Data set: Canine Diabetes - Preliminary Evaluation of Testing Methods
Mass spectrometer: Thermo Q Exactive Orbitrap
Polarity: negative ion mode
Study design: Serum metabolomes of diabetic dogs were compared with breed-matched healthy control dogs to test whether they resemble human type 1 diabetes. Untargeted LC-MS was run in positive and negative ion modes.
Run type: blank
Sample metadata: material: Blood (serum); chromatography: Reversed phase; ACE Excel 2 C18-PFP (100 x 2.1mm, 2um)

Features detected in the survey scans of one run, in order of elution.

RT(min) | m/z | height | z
14.35 | 116.7948 | 4.3e4 | -
14.35 | 82.9535 | 4.2e4 | -
14.35 | 123.0564 | 3.7e4 | -
14.35 | 215.8568 | 3.1e4 | -
14.36 | 99.9254 | 2.8e5 | -
14.36 | 746.5536 | 9.5e4 | -
14.36 | 291.1601 | 3.6e4 | -
14.37 | 842.5473 | 3.3e4 | -
14.39 | 99.9254 | 2.7e5 | -
14.39 | 82.9535 | 4.0e4 | -
14.42 | 745.5503 | 2.0e5 | -
14.42 | 159.0673 | 3.7e4 | -
14.43 | 870.5475 | 7.1e4 | -
14.43 | 117.0602 | 6.7e4 | -
14.43 | 116.7988 | 4.0e4 | -
14.44 | 116.7953 | 6.9e4 | -
14.44 | 367.2465 | 3.7e4 | -
14.45 | 116.9622 | 1.3e5 | -
14.46 | 332.8464 | 3.1e4 | -
14.47 | 895.5513 | 7.0e4 | -
14.47 | 82.9535 | 4.6e4 | -
14.47 | 116.7953 | 5.5e4 | -
14.48 | 99.9254 | 2.9e5 | -
14.48 | 818.5354 | 4.7e4 | -
14.48 | 193.9323 | 3.5e4 | -
14.49 | 155.8656 | 8.8e4 | -
14.49 | 82.9535 | 4.0e4 | -
14.50 | 98.9389 | 1.9e5 | -
14.50 | 117.0605 | 5.9e4 | -
14.50 | 288.9408 | 5.5e4 | -
14.50 | 116.7977 | 5.2e4 | -
14.51 | 116.8946 | 1.3e5 | -
14.51 | 874.4911 | 1.3e5 | -
14.51 | 286.9438 | 5.1e4 | -
14.51 | 99.9253 | 2.8e5 | -
14.52 | 116.9615 | 1.3e5 | -
14.53 | 99.9253 | 2.9e5 | -
14.53 | 112.9986 | 1.2e5 | -
14.56 | 117.0604 | 9.4e4 | -
14.57 | 116.7953 | 6.9e4 | -
14.57 | 82.9535 | 4.2e4 | -
14.57 | 367.2466 | 3.2e4 | -
14.57 | 148.0516 | 6.9e4 | -
14.57 | 171.0672 | 4.7e4 | -
14.57 | 159.0673 | 3.7e4 | -
14.57 | 125.0357 | 3.5e4 | -
14.57 | 459.1633 | 3.2e4 | -
14.57 | 138.0671 | 3.9e4 | -
14.57 | 108.0202 | 3.8e4 | -
14.57 | 175.0623 | 3.4e4 | -
14.58 | 295.2278 | 3.8e4 | -
14.59 | 99.9253 | 2.9e5 | -
14.59 | 817.5362 | 3.9e4 | -
14.60 | 134.0725 | 3.2e4 | -
14.60 | 116.9638 | 1.1e5 | -
14.60 | 812.5811 | 3.3e4 | -
14.60 | 116.8947 | 1.3e5 | -
14.60 | 161.0465 | 3.3e4 | -
14.62 | 171.8314 | 5.4e4 | -
14.62 | 833.6066 | 3.1e4 | -
14.63 | 337.2053 | 3.7e4 | -
14.63 | 116.9620 | 1.4e5 | 1
14.63 | 816.5245 | 9.0e4 | -
14.63 | 117.0603 | 5.2e4 | -
14.65 | 535.1609 | 3.3e4 | -
14.65 | 845.5619 | 3.1e4 | -
14.65 | 99.9254 | 3.0e5 | -
14.65 | 98.9389 | 1.9e5 | -
14.65 | 116.8950 | 1.4e5 | -
14.66 | 90.0093 | 4.7e4 | -
14.66 | 104.0251 | 3.6e4 | -
14.66 | 167.8366 | 7.9e4 | -
14.67 | 150.0671 | 4.3e4 | -
14.68 | 284.8413 | 3.4e4 | -
14.68 | 82.9536 | 4.5e4 | -
14.69 | 98.9389 | 1.8e5 | -
14.69 | 116.9621 | 1.5e5 | -
14.69 | 842.5464 | 3.5e4 | -
14.70 | 116.7957 | 5.4e4 | -
14.71 | 169.8340 | 1.0e5 | -
14.71 | 116.8945 | 1.3e5 | -
14.72 | 299.2589 | 1.1e5 | -
14.72 | 142.0409 | 3.6e4 | -
14.72 | 297.2434 | 3.1e4 | -
14.73 | 140.8872 | 3.1e4 | -
14.73 | 102.9327 | 1.8e5 | -
14.74 | 147.9268 | 7.5e4 | -
14.74 | 538.1269 | 7.1e4 | -
14.75 | 882.6169 | 3.9e4 | -
14.75 | 885.5470 | 3.4e4 | -
14.76 | 117.0606 | 8.1e4 | -
14.76 | 98.9389 | 1.9e5 | -
14.76 | 116.7949 | 7.2e4 | -
14.77 | 116.7983 | 6.4e4 | -
14.77 | 792.5317 | 5.7e4 | -
14.79 | 899.4946 | 1.3e5 | -
14.79 | 91.0297 | 8.0e4 | -
14.79 | 134.0723 | 3.1e4 | -
14.79 | 90.0093 | 5.5e4 | -
14.79 | 175.0625 | 4.6e4 | -
14.79 | 82.9535 | 4.1e4 | -
14.79 | 95.0249 | 3.3e4 | -
14.80 | 102.9326 | 1.8e5 | -
14.80 | 99.9254 | 2.9e5 | -
14.80 | 269.2120 | 3.1e4 | -
14.80 | 898.4919 | 2.2e5 | -
14.81 | 240.0595 | 1.5e5 | -
14.81 | 112.9986 | 1.1e5 | -
14.81 | 241.0558 | 8.5e4 | -
14.81 | 141.0669 | 3.4e4 | -
14.81 | 508.1225 | 3.2e4 | -
14.81 | 223.0279 | 9.2e4 | -
14.81 | 285.0650 | 3.7e4 | -
14.81 | 288.8367 | 3.3e4 | -
14.81 | 165.0407 | 2.0e5 | -
14.81 | 507.1215 | 5.6e4 | -
14.82 | 116.9601 | 1.1e5 | -
14.82 | 509.1240 | 7.2e4 | -
14.83 | 116.7947 | 5.0e4 | -
14.83 | 149.0466 | 6.2e4 | -
14.83 | 108.0203 | 5.1e4 | -
14.83 | 95.0248 | 3.4e4 | -
14.83 | 107.0441 | 1.6e5 | -
14.83 | 163.0625 | 1.4e5 | -
14.83 | 122.0360 | 1.3e5 | -
14.83 | 148.0517 | 8.1e4 | -
14.83 | 345.1858 | 6.9e4 | 1
14.83 | 138.0672 | 4.8e4 | -
14.83 | 150.0671 | 4.7e4 | -
14.83 | 172.0628 | 4.5e4 | -
14.83 | 186.0785 | 4.2e4 | -
14.83 | 125.0358 | 3.7e4 | -
14.83 | 198.0784 | 3.4e4 | -
14.83 | 164.0465 | 3.2e4 | -
14.83 | 793.5357 | 3.1e4 | -
14.84 | 212.9791 | 3.5e4 | -
14.84 | 311.2015 | 3.4e4 | -
14.84 | 147.0674 | 4.2e4 | -
14.85 | 171.0674 | 5.9e4 | -
14.86 | 99.9254 | 2.9e5 | -
14.86 | 339.1996 | 8.5e4 | -
14.86 | 116.7949 | 6.5e4 | -
14.86 | 117.0606 | 1.0e5 | 1
14.86 | 840.5790 | 3.2e4 | 1
14.87 | 116.7984 | 7.4e4 | -
14.87 | 881.6101 | 7.3e4 | -
14.87 | 90.0093 | 8.2e4 | -
14.87 | 104.0251 | 7.1e4 | -
14.87 | 134.0724 | 3.6e4 | -
14.88 | 82.9536 | 4.6e4 | -
14.88 | 191.0572 | 3.2e4 | -
14.88 | 299.2590 | 5.3e4 | -
14.88 | 510.1267 | 3.3e4 | -
14.89 | 116.9639 | 1.1e5 | -
14.89 | 290.8535 | 5.1e4 | -
14.89 | 120.0203 | 3.2e4 | -
14.90 | 880.6057 | 1.5e5 | -
14.90 | 116.8952 | 1.5e5 | -
14.92 | 924.5070 | 9.6e4 | -
14.93 | 99.9253 | 3.0e5 | -
14.93 | 98.9389 | 1.8e5 | -
14.93 | 98.0244 | 3.1e4 | -
14.94 | 742.5368 | 3.2e4 | -
14.96 | 297.2431 | 5.7e4 | -
14.96 | 116.9618 | 1.4e5 | -
14.96 | 925.5096 | 6.0e4 | -
14.96 | 116.7981 | 4.2e4 | -
14.96 | 249.1493 | 6.4e4 | 1
14.97 | 875.4934 | 7.7e4 | -
14.98 | 149.0466 | 6.2e4 | -
14.98 | 83.9301 | 3.3e4 | -
14.99 | 90.0094 | 6.4e4 | -
14.99 | 82.0294 | 3.1e4 | -
15.00 | 842.5455 | 3.3e4 | -
15.00 | 742.5426 | 3.1e4 | -
15.02 | 91.0297 | 1.0e5 | -
15.03 | 90.0093 | 1.1e5 | -
15.03 | 104.0251 | 7.3e4 | -
15.03 | 195.8109 | 4.2e4 | -
15.03 | 82.0294 | 3.7e4 | -
15.03 | 82.0406 | 3.6e4 | -
15.03 | 99.9254 | 3.0e5 | -
15.03 | 116.9602 | 1.3e5 | -
15.04 | 112.9986 | 9.3e4 | -
15.04 | 175.0624 | 4.4e4 | -
15.04 | 80.0249 | 4.2e4 | -
15.04 | 147.0674 | 5.2e4 | -
15.04 | 95.0249 | 3.6e4 | -
15.05 | 159.0675 | 5.9e4 | -
15.05 | 186.0784 | 4.8e4 | -
15.05 | 191.0572 | 4.2e4 | -
15.05 | 134.0724 | 3.9e4 | -
15.05 | 198.0782 | 3.4e4 | -
15.05 | 172.0629 | 3.4e4 | -
15.05 | 144.0566 | 3.3e4 | -
15.05 | 184.0626 | 3.2e4 | -
15.05 | 161.0466 | 3.2e4 | -
15.06 | 116.7944 | 6.3e4 | -
15.06 | 82.9536 | 4.3e4 | -
15.07 | 117.0607 | 1.2e5 | 1
15.07 | 116.7985 | 6.6e4 | -
15.08 | 297.2430 | 6.1e4 | 1
15.08 | 299.2591 | 3.5e4 | -
15.08 | 742.5384 | 3.5e4 | -
15.08 | 271.2277 | 1.3e5 | 1
15.09 | 116.8952 | 1.5e5 | -
15.10 | 920.5634 | 5.2e4 | -
15.10 | 112.9986 | 9.3e4 | -
15.11 | 195.9057 | 3.4e4 | -
15.11 | 205.9662 | 1.1e5 | -
15.11 | 159.0675 | 7.1e4 | -
15.11 | 186.0785 | 5.2e4 | -
15.11 | 134.0724 | 4.8e4 | -
15.11 | 198.0782 | 4.8e4 | -
15.11 | 147.0674 | 4.8e4 | -
15.11 | 173.0827 | 4.3e4 | -
15.11 | 150.0672 | 4.2e4 | -
15.11 | 144.0566 | 3.9e4 | -
15.11 | 175.0624 | 3.9e4 | -
15.11 | 190.0734 | 3.6e4 | -
15.11 | 121.0405 | 3.4e4 | -
15.11 | 194.9735 | 3.4e4 | -
15.11 | 189.0784 | 3.2e4 | -
15.12 | 98.9389 | 1.9e5 | -
15.13 | 269.2120 | 6.4e4 | -
15.13 | 885.5476 | 3.5e4 | -
15.14 | 99.9254 | 2.9e5 | -
15.14 | 116.9619 | 1.5e5 | -
15.14 | 901.5060 | 4.9e4 | -
15.14 | 82.0294 | 3.1e4 | -
15.16 | 116.7949 | 8.3e4 | -
15.16 | 90.0093 | 7.2e4 | -
15.16 | 104.0251 | 5.8e4 | -
15.16 | 117.0607 | 1.1e5 | -
15.16 | 116.7983 | 7.6e4 | -
15.18 | 844.5605 | 6.7e4 | -
15.19 | 264.1604 | 3.2e4 | -
15.20 | 90.0093 | 5.6e4 | -
15.20 | 82.9536 | 4.5e4 | -
15.20 | 159.0675 | 5.7e4 | -
15.20 | 193.9323 | 4.4e4 | -
15.20 | 150.0671 | 4.3e4 | -
15.20 | 144.0566 | 3.9e4 | -
15.20 | 116.8945 | 1.4e5 | -
15.20 | 161.0468 | 3.3e4 | -
15.21 | 611.1592 | 5.1e4 | 1
15.21 | 104.0252 | 4.2e4 | -
15.23 | 857.6037 | 8.0e4 | -
15.23 | 885.5493 | 3.3e4 | -
15.23 | 817.5337 | 3.6e4 | -
15.24 | 83.9301 | 3.1e4 | -
15.25 | 116.7955 | 1.3e5 | -
15.25 | 117.0626 | 8.3e4 | -
15.26 | 172.0628 | 3.2e4 | -
15.29 | 816.5321 | 3.5e4 | -
15.30 | 112.9987 | 9.2e4 | -
15.30 | 845.5648 | 4.5e4 | -
15.30 | 794.5381 | 3.8e4 | -
15.30 | 90.0093 | 6.1e4 | -
15.31 | 806.5818 | 4.6e4 | -
15.31 | 846.5632 | 3.2e4 | -
15.32 | 116.9614 | 1.5e5 | 1
15.32 | 794.5472 | 3.2e4 | -
15.33 | 90.0093 | 7.8e4 | -
15.33 | 95.0249 | 4.2e4 | -
15.33 | 80.0249 | 3.1e4 | -
15.34 | 117.0602 | 1.5e5 | 1
15.35 | 816.5221 | 4.7e4 | -
15.35 | 99.9253 | 3.0e5 | -
15.36 | 186.0785 | 5.4e4 | -
15.36 | 184.0629 | 3.4e4 | -
15.36 | 116.7950 | 1.2e5 | -
15.37 | 117.0628 | 1.1e5 | -
15.37 | 116.7988 | 9.7e4 | -
15.38 | 240.0602 | 3.6e4 | -
15.38 | 159.0675 | 7.2e4 | -
15.38 | 119.0249 | 4.8e4 | -
15.38 | 134.0723 | 3.9e4 | -
15.38 | 144.0566 | 3.6e4 | -
15.39 | 116.9622 | 1.5e5 | -
15.39 | 197.8078 | 5.2e4 | -
15.39 | 816.5225 | 4.1e4 | -
15.41 | 99.9254 | 2.9e5 | -
15.41 | 116.8951 | 1.5e5 | -
15.41 | 258.9156 | 3.5e4 | -
15.41 | 112.9986 | 8.4e4 | -
15.41 | 215.8570 | 3.3e4 | -
15.42 | 116.7987 | 6.1e4 | -
15.42 | 316.7790 | 4.6e4 | -
15.42 | 214.8592 | 1.4e5 | -
15.43 | 220.1467 | 7.2e4 | -
15.44 | 116.9621 | 1.5e5 | -
15.46 | 122.0360 | 2.0e5 | -
15.46 | 132.0566 | 1.8e5 | -
15.46 | 171.0674 | 1.1e5 | -
15.46 | 159.0675 | 9.6e4 | -
15.46 | 108.0202 | 8.2e4 | -
15.46 | 175.0624 | 6.4e4 | -
15.46 | 138.0671 | 6.3e4 | -
15.46 | 161.0467 | 5.2e4 | -
15.46 | 184.0628 | 5.1e4 | -
15.46 | 173.0828 | 5.1e4 | -
15.46 | 189.0780 | 5.1e4 | -
15.46 | 144.0565 | 4.8e4 | -
15.46 | 177.0782 | 4.2e4 | -
15.46 | 161.0830 | 4.2e4 | -
15.46 | 121.0405 | 4.2e4 | -
15.46 | 120.0203 | 4.0e4 | -
15.46 | 141.0206 | 4.0e4 | -
15.46 | 182.0473 | 3.9e4 | -
15.46 | 162.0673 | 3.9e4 | -
15.46 | 146.0362 | 3.8e4 | -
15.46 | 170.0471 | 3.7e4 | -
15.46 | 156.0565 | 3.5e4 | -
15.46 | 135.0680 | 3.4e4 | -
15.46 | 147.0309 | 3.3e4 | -
15.46 | 108.0568 | 3.3e4 | -
15.46 | 173.0465 | 3.2e4 | -
15.46 | 148.0517 | 1.1e5 | -
15.46 | 186.0785 | 8.8e4 | -
15.46 | 116.7955 | 8.3e4 | -
15.46 | 172.0629 | 6.4e4 | -
15.46 | 134.0724 | 5.9e4 | -
15.46 | 150.0671 | 5.6e4 | -
15.46 | 155.0364 | 4.9e4 | -
15.46 | 158.0470 | 4.9e4 | -
15.46 | 198.0782 | 4.6e4 | -
15.46 | 160.0628 | 3.7e4 | -
15.46 | 169.0519 | 3.6e4 | -
15.46 | 210.0784 | 3.6e4 | -
15.46 | 160.0516 | 3.3e4 | -
15.46 | 191.0573 | 5.3e4 | -
15.46 | 164.0465 | 3.3e4 | -
15.47 | 136.0514 | 1.7e5 | -
15.47 | 879.5950 | 1.5e5 | -
15.47 | 124.0516 | 1.3e5 | -
15.47 | 104.0252 | 1.0e5 | -
15.47 | 147.0674 | 7.7e4 | -
15.47 | 149.0466 | 7.4e4 | -
15.47 | 95.0249 | 5.6e4 | -
15.47 | 194.9735 | 4.9e4 | -
15.47 | 125.0358 | 4.9e4 | -
15.47 | 80.0249 | 4.9e4 | -
15.47 | 140.0467 | 3.3e4 | -
15.47 | 135.0311 | 3.3e4 | -
15.47 | 82.0294 | 3.2e4 | -
15.47 | 116.8954 | 1.5e5 | -
15.47 | 776.5450 | 3.4e4 | -
15.48 | 926.5217 | 1.8e5 | -
15.48 | 90.0093 | 1.0e5 | -
15.48 | 99.9254 | 3.1e5 | -
15.48 | 840.5832 | 3.1e4 | -
15.50 | 98.9389 | 2.0e5 | -
15.50 | 117.0596 | 1.2e5 | 1
15.51 | 116.7955 | 1.2e5 | -
15.53 | 856.5997 | 2.9e5 | -
15.53 | 928.5277 | 5.4e4 | -
15.53 | 121.0404 | 3.4e4 | -
15.53 | 766.5406 | 3.1e4 | -
15.53 | 186.0784 | 8.4e4 | -
15.53 | 150.0671 | 6.1e4 | -
15.53 | 175.0624 | 5.3e4 | -
15.53 | 198.0782 | 5.1e4 | -
15.53 | 155.0362 | 4.6e4 | -
15.53 | 173.0827 | 4.4e4 | -
15.53 | 144.0565 | 4.3e4 | -
15.53 | 202.0731 | 4.2e4 | -
15.53 | 161.0467 | 3.9e4 | -
15.53 | 173.0465 | 3.9e4 | -
15.53 | 184.0628 | 3.8e4 | -
15.53 | 189.0780 | 3.7e4 | -
15.53 | 187.0623 | 3.6e4 | -
15.53 | 196.9719 | 3.2e4 | -
15.53 | 210.0784 | 3.1e4 | -
15.53 | 116.9621 | 1.5e5 | -
15.54 | 117.0633 | 5.2e4 | -
15.54 | 104.0251 | 4.3e4 | -
15.54 | 90.0093 | 4.2e4 | -
15.56 | 116.7985 | 3.3e4 | -
15.56 | 254.8517 | 5.4e4 | -
15.57 | 878.5917 | 2.7e5 | -
15.57 | 116.8950 | 1.4e5 | -
15.58 | 90.0093 | 5.4e4 | -
15.58 | 82.0294 | 3.6e4 | -
15.59 | 816.5300 | 4.0e4 | 1
15.59 | 144.0566 | 3.7e4 | -
15.59 | 896.5611 | 3.1e4 | -
15.60 | 99.9253 | 3.0e5 | -
15.60 | 117.0600 | 1.0e5 | -
15.60 | 116.9618 | 1.4e5 | -
15.60 | 116.7954 | 1.1e5 | -
15.60 | 200.8589 | 4.7e4 | -
15.60 | 840.5804 | 3.4e4 | -
15.60 | 138.0671 | 6.3e4 | -
15.60 | 175.0623 | 4.8e4 | -
15.60 | 134.0724 | 4.7e4 | -
15.60 | 150.0670 | 4.0e4 | -
15.60 | 164.0465 | 3.4e4 | -
15.60 | 792.5323 | 3.3e4 | -
15.60 | 113.0354 | 3.1e4 | -
